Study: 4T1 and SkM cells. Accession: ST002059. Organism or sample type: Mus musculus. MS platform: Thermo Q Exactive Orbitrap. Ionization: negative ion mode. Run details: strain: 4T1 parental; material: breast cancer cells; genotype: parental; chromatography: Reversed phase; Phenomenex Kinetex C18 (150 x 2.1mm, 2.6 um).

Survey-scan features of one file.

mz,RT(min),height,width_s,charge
616.592,0.65,1.3e5,1,-
398.789,0.65,1.3e5,2,-
290.903,0.65,1.3e5,3,-
804.452,0.65,1.2e5,1,-
224.819,0.65,1.2e5,1,-
396.792,0.65,1.2e5,1,-
411.740,0.65,1.2e5,2,-
470.677,0.65,1.2e5,1,-
356.776,0.65,1.1e5,1,-
354.760,0.65,1.1e5,1,-
220.871,0.66,2.2e6,2,-
218.874,0.66,2.1e6,2,-
160.914,0.66,1.4e6,2,-
346.817,0.66,9.9e5,2,-
162.912,0.66,9.3e5,2,-
344.820,0.66,7.1e5,2,-
302.874,0.66,6.6e5,2,-
222.868,0.66,6.1e5,2,-
300.877,0.66,5.9e5,2,-
215.032,0.66,5.7e5,2,-
462.735,0.66,5.2e5,2,-
404.776,0.66,5.1e5,2,-
282.824,0.66,5.1e5,2,-
302.856,0.66,5.0e5,2,-
360.833,0.66,4.3e5,2,-
348.815,0.66,3.9e5,2,-
578.652,0.66,3.4e5,2,-
402.779,0.66,3.4e5,2,-
580.649,0.66,3.3e5,2,-
294.842,0.66,3.1e5,2,-
406.774,0.66,3.1e5,2,-
304.853,0.66,3.0e5,2,-
232.890,0.66,3.0e5,2,-
522.690,0.66,3.0e5,2,-
358.835,0.66,3.0e5,2,-
360.815,0.66,2.9e5,2,-
362.812,0.66,2.8e5,2,-
352.800,0.66,2.3e5,1,-
420.771,0.66,2.3e5,2,-
418.774,0.66,2.2e5,2,-
362.830,0.66,2.1e5,2,-
304.871,0.66,2.0e5,2,-
476.751,0.66,2.0e5,1,-
418.792,0.66,1.8e5,2,-
524.687,0.66,1.8e5,2,-
486.780,0.66,1.7e5,2,-
638.608,0.66,1.7e5,1,-
590.678,0.66,1.6e5,2,-
466.730,0.66,1.5e5,2,-
480.726,0.66,1.5e5,2,-
518.696,0.66,1.5e5,2,-
174.930,0.66,1.4e5,2,-
548.640,0.66,1.3e5,2,-
592.672,0.66,1.3e5,1,-
422.768,0.66,1.3e5,2,-
534.712,0.66,1.2e5,1,-
528.725,0.66,1.2e5,1,-
176.927,0.66,1.1e5,2,-
130.956,0.66,1.1e5,1,-
102.955,0.67,2.2e7,3,1
116.971,0.67,3.2e6,2,-
286.862,0.67,2.6e6,2,-
288.859,0.67,2.4e6,2,-
228.903,0.67,2.0e6,2,-
230.900,0.67,1.3e6,2,-
118.968,0.67,1.0e6,2,-
244.898,0.67,8.1e5,3,-
290.856,0.67,7.6e5,2,-
356.846,0.67,6.5e5,2,-
354.849,0.67,6.4e5,2,-
242.918,0.67,4.8e5,2,-
414.805,0.67,4.1e5,2,-
244.915,0.67,4.0e5,2,-
368.864,0.67,3.9e5,2,-
472.763,0.67,3.3e5,2,-
370.862,0.67,3.3e5,2,-
412.808,0.67,2.8e5,2,-
124.006,0.67,2.6e5,2,-
246.895,0.67,2.5e5,3,-
530.722,0.67,2.3e5,2,-
532.719,0.67,2.2e5,2,-
588.681,0.67,2.1e5,2,-
470.766,0.67,2.0e5,2,-
232.897,0.67,2.0e5,2,-
217.048,0.67,1.9e5,2,-
428.820,0.67,1.7e5,2,-
217.029,0.67,1.7e5,2,-
474.760,0.67,1.7e5,2,-
598.710,0.67,1.5e5,1,-
372.841,0.67,1.4e5,2,-
430.799,0.67,1.3e5,2,-
428.803,0.67,1.3e5,2,-
426.823,0.67,1.3e5,2,-
302.836,0.67,1.2e5,2,-
416.802,0.67,1.2e5,2,-
542.748,0.67,1.2e5,1,-
304.833,0.67,1.1e5,2,-
146.946,0.67,1.1e5,3,-
488.759,0.67,1.0e5,2,-
296.890,0.67,2.0e6,2,1
164.956,0.67,1.8e6,5,-
170.943,0.67,1.5e6,3,-
310.906,0.67,8.3e5,2,-
312.903,0.67,5.3e5,2,-
378.894,0.67,5.0e5,2,-
172.940,0.67,4.5e5,3,-
184.959,0.67,4.2e5,3,-
312.885,0.67,3.8e5,2,-
422.837,0.67,3.1e5,2,-
424.834,0.67,3.0e5,2,-
482.792,0.67,2.1e5,1,-
438.849,0.67,2.1e5,1,-
370.844,0.67,2.1e5,2,-
300.885,0.67,1.9e5,1,-
480.795,0.67,1.9e5,2,-
436.852,0.67,1.7e5,2,-
392.909,0.67,1.7e5,1,-
504.839,0.67,1.6e5,2,-
540.751,0.67,1.5e5,1,-
550.780,0.67,1.5e5,1,-
496.808,0.67,1.4e5,1,-
186.956,0.67,1.2e5,2,-
394.906,0.67,1.2e5,2,-
314.882,0.67,1.2e5,2,-
438.831,0.67,1.1e5,1,-
238.932,0.68,2.5e6,3,1
306.919,0.68,2.0e6,5,1
320.935,0.68,1.1e6,3,1
252.947,0.68,9.6e5,3,-
364.878,0.68,7.0e5,2,-
254.927,0.68,6.3e5,6,-
366.875,0.68,4.6e5,2,-
232.944,0.68,4.5e5,6,-
334.951,0.68,3.7e5,3,-
178.972,0.68,3.5e5,4,-
432.865,0.68,3.3e5,2,-
254.944,0.68,3.0e5,3,-
380.891,0.68,3.0e5,2,-
446.881,0.68,2.6e5,2,-
76.987,0.68,2.5e5,6,-
514.868,0.68,2.2e5,2,-
434.862,0.68,2.1e5,2,-
246.960,0.68,1.9e5,3,-
380.873,0.68,1.8e5,2,-
490.824,0.68,1.8e5,2,-
448.878,0.68,1.7e5,2,-
492.821,0.68,1.6e5,2,-
506.837,0.68,1.5e5,2,-
460.897,0.68,1.2e5,2,-
186.938,0.68,1.1e5,4,-
574.825,0.68,1.1e5,1,-
388.923,0.68,6.6e5,5,1
402.938,0.68,2.8e5,4,-
500.853,0.68,1.9e5,3,-
582.856,0.68,1.5e5,3,-
516.866,0.68,1.4e5,2,-
502.850,0.68,1.2e5,2,-
568.840,0.68,1.2e5,5,-
558.811,0.68,1.1e5,2,-
650.844,0.69,1.1e5,4,-
374.907,0.71,9.2e5,5,-
456.910,0.71,4.9e5,5,-
376.904,0.71,2.8e5,5,-
470.926,0.71,2.4e5,4,-
538.913,0.71,2.0e5,4,1
458.907,0.71,1.8e5,4,-
526.895,0.71,1.2e5,4,-
141.016,0.71,1.6e6,4,1
344.979,0.71,1.4e6,3,1
276.992,0.71,1.1e6,3,1
209.004,0.71,4.6e5,4,1
592.885,0.71,3.4e5,4,1
358.995,0.71,2.8e5,3,-
291.008,0.71,2.4e5,4,-
674.889,0.71,1.4e5,3,-
127.000,0.72,1.1e7,5,1
494.970,0.72,3.2e5,3,1
426.982,0.72,3.1e5,3,-
562.958,0.72,2.7e5,2,-
606.901,0.72,1.7e5,4,-
112.984,0.72,3.6e7,5,1
330.964,0.72,4.1e6,3,1
262.976,0.72,3.9e6,3,1
398.951,0.72,2.8e6,3,1
466.939,0.72,2.2e6,2,1
194.988,0.72,1.8e6,4,1
412.967,0.72,1.0e6,3,1
480.954,0.72,9.4e5,3,1
548.942,0.72,7.6e5,2,1
616.930,0.72,5.5e5,2,1
524.897,0.72,4.2e5,4,1
684.917,0.72,3.1e5,2,1
84.989,0.72,2.7e5,7,-
630.945,0.72,2.2e5,2,1
496.928,0.72,1.4e5,2,-
278.950,0.72,1.3e5,3,-
698.933,0.72,1.1e5,2,-
248.960,0.73,9.2e6,4,1
316.948,0.73,7.3e6,3,1
180.972,0.73,4.8e6,4,1
384.936,0.73,3.9e6,3,1
452.923,0.73,2.5e6,2,1
534.926,0.73,1.5e6,2,1
520.910,0.73,1.3e6,2,1
602.914,0.73,9.8e5,2,1
588.898,0.73,9.1e5,2,1
442.894,0.73,5.8e5,5,1
670.902,0.73,4.9e5,2,1
656.886,0.73,4.2e5,2,1
482.913,0.73,3.1e5,3,1
550.900,0.73,3.0e5,2,1
346.938,0.73,2.9e5,3,-
414.925,0.73,2.7e5,3,-
738.889,0.73,2.5e5,2,-
660.873,0.73,2.5e5,3,1
752.905,0.73,2.2e5,2,-
390.902,0.73,1.9e5,5,-
724.874,0.73,1.7e5,2,-
618.888,0.73,1.7e5,2,-
686.876,0.73,1.5e5,2,-
564.916,0.73,1.4e5,2,-
728.861,0.73,1.3e5,3,1
806.877,0.73,1.3e5,2,-
632.904,0.73,1.2e5,2,-
594.883,0.73,1.1e5,4,-
332.922,0.74,5.1e5,2,1
510.882,0.74,4.2e5,4,1
400.909,0.74,4.1e5,3,1
468.897,0.74,4.1e5,2,1
322.914,0.74,3.4e5,5,-
578.869,0.74,3.1e5,4,1
536.885,0.74,3.0e5,2,-
314.933,0.74,2.4e5,3,-
604.872,0.74,2.1e5,2,-
646.857,0.74,1.8e5,4,1
672.860,0.74,1.4e5,2,-
714.846,0.74,1.2e5,3,1
458.889,0.74,1.2e5,4,-
264.935,0.74,3.7e5,3,-
246.945,0.74,3.2e5,4,-
156.974,0.74,2.8e5,5,-
322.894,0.74,1.7e5,5,-
458.868,0.74,1.4e5,4,-
390.881,0.74,1.4e5,5,-
526.855,0.74,1.2e5,4,-
594.844,0.74,1.2e5,3,-
300.932,0.74,1.1e5,5,-
128.958,0.75,4.4e5,5,-
174.955,0.76,5.3e6,2,1
132.867,0.76,1.4e6,1,-
134.864,0.76,1.4e6,1,-
158.978,0.76,1.2e6,2,1
242.943,0.76,1.1e6,2,-
188.971,0.76,1.1e6,2,-
193.926,0.76,8.9e5,3,-
192.928,0.76,8.4e5,2,-
149.936,0.76,5.7e5,2,-
146.922,0.76,5.2e5,2,-
164.926,0.76,5.2e5,2,-
261.914,0.76,4.6e5,2,1
397.889,0.76,4.2e5,2,-
226.966,0.76,3.8e5,2,-
378.919,0.76,3.2e5,2,-
194.924,0.76,3.1e5,2,-
329.902,0.76,3.0e5,2,-
123.901,0.76,2.6e5,1,-
147.920,0.76,2.4e5,2,-
172.993,0.76,2.2e5,2,-
130.983,0.76,2.0e5,1,-
183.897,0.76,1.9e5,3,-
294.954,0.76,1.8e5,2,-
362.941,0.76,1.7e5,2,-
148.918,0.76,1.7e5,2,-
166.924,0.76,1.7e5,2,-
150.982,0.76,1.6e5,2,-
232.915,0.76,1.5e5,2,-
251.885,0.76,1.4e5,2,-
262.912,0.76,1.3e5,2,-
178.948,0.76,1.1e5,1,-
182.899,0.76,1.1e5,3,-
207.931,0.77,4.4e5,2,-
190.928,0.77,2.6e5,2,-
178.977,0.77,2.3e5,2,-
136.893,0.77,2.1e5,2,-
146.938,0.77,1.7e5,2,-
197.902,0.77,1.6e5,2,-
90.932,0.77,1.5e5,2,-
179.936,0.77,1.5e5,2,-
125.872,0.77,1.4e5,2,-
187.873,0.77,1.3e5,2,-
215.868,0.77,1.2e5,2,-
235.926,0.77,1.1e5,2,-
88.987,0.77,1.8e6,5,1
91.002,0.77,4.9e5,5,-
68.013,0.77,3.6e5,12,-
88.003,0.77,2.9e5,5,-
75.007,0.77,2.9e5,4,-
129.055,0.77,2.4e5,3,1
200.965,0.77,2.0e5,2,-
162.838,0.77,1.9e5,2,-
133.013,0.77,1.9e5,2,-
160.841,0.77,1.7e5,2,-
84.008,0.77,1.7e5,4,-
72.992,0.77,1.7e5,3,-
100.003,0.77,1.6e5,2,-
87.007,0.77,1.3e5,7,-
89.023,0.78,4.6e6,2,1
306.077,0.78,2.7e6,1,1
128.034,0.78,1.2e6,2,-
117.018,0.78,7.2e5,1,-
157.011,0.78,5.7e5,2,-
68.994,0.78,4.7e5,1,-
146.982,0.78,2.9e5,1,-
106.040,0.78,2.5e5,12,-
338.067,0.78,1.9e5,1,-
196.022,0.78,1.5e5,1,-
224.999,0.78,1.2e5,1,-
101.023,0.78,1.1e5,11,-
115.039,0.78,1.0e5,6,-
96.959,0.79,2.7e6,2,-
186.929,0.79,2.2e5,2,-
164.947,0.79,1.9e5,1,-
154.918,0.79,1.8e5,2,-
98.955,0.79,1.1e5,2,-
154.927,0.81,5.3e5,8,-
94.924,0.81,4.3e5,7,-
156.924,0.81,1.7e5,8,-
92.927,0.82,6.8e5,6,-
163.839,0.82,1.2e5,6,-
165.836,0.82,1.2e5,6,-
216.928,0.84,1.1e5,7,-
346.056,0.87,4.4e5,2,1
662.103,0.87,1.4e5,2,-
135.030,0.89,4.8e6,1,-
150.041,0.89,6.6e5,1,-
111.019,0.89,5.0e5,1,-
85.003,0.89,1.2e5,62,-
243.062,0.90,9.7e5,2,-
98.023,0.91,2.4e5,57,-
234.976,0.91,1.8e5,16,-
130.086,0.92,1.9e6,3,1
198.074,0.92,1.9e5,2,1
141.016,0.92,5.3e5,17,1
177.967,0.92,1.7e5,16,-
220.960,0.92,1.7e5,15,-
221.958,0.93,2.3e5,16,1
235.973,0.93,1.9e5,20,1
163.952,0.93,1.5e5,30,-
207.942,0.94,2.4e5,26,-
218.103,0.98,2.4e5,2,-
267.073,0.99,2.4e6,2,1
335.061,0.99,2.5e5,2,-
303.050,0.99,1.2e5,2,-
282.084,1.01,3.9e5,2,-
136.050,1.10,1.2e5,50,-
92.024,1.14,1.5e5,57,-
134.893,1.17,2.9e5,37,-
84.989,1.24,1.3e5,39,-
164.071,1.27,1.2e6,2,1
137.023,1.44,1.8e5,2,1
187.097,1.57,1.2e5,2,-
115.050,1.59,1.8e5,60,-
94.979,1.59,1.4e5,29,-
99.019,1.61,1.3e5,74,-
113.034,1.62,2.4e5,64,1
86.023,1.62,1.1e5,64,-
74.023,1.66,1.1e5,57,-
83.024,1.69,1.1e6,51,-
97.039,1.69,1.7e5,51,-
109.039,1.70,2.0e5,51,1
134.046,1.70,1.5e5,2,-
186.113,1.71,1.0e6,2,-
106.040,1.71,5.9e5,4,1
216.160,1.71,1.7e5,2,-
168.988,1.73,3.7e6,2,1
212.979,1.73,1.9e6,2,-
233.076,1.73,3.1e5,2,-
353.049,1.73,1.5e5,2,-
261.135,1.73,1.2e5,2,-
201.113,1.73,1.1e5,3,-
157.086,1.73,3.1e5,2,1
159.102,1.73,1.2e5,3,-
215.128,1.75,1.3e5,2,-
157.122,1.75,1.2e5,57,-
160.935,1.75,1.2e5,6,-
248.080,1.76,1.7e6,2,2
214.144,1.76,4.6e5,1,-
211.097,1.76,2.7e5,2,-
249.078,1.76,1.2e5,1,-
497.168,1.76,1.1e5,1,-
173.117,1.77,1.9e5,3,1
312.973,1.77,1.8e5,1,-
268.983,1.77,1.7e5,1,-
171.102,1.78,9.4e5,2,1
149.060,1.78,3.0e5,2,1
241.144,1.78,1.8e5,2,1
228.160,1.79,9.1e5,1,-
362.970,1.79,5.8e5,1,-
318.980,1.79,3.3e5,1,-
187.133,1.79,2.4e5,2,1
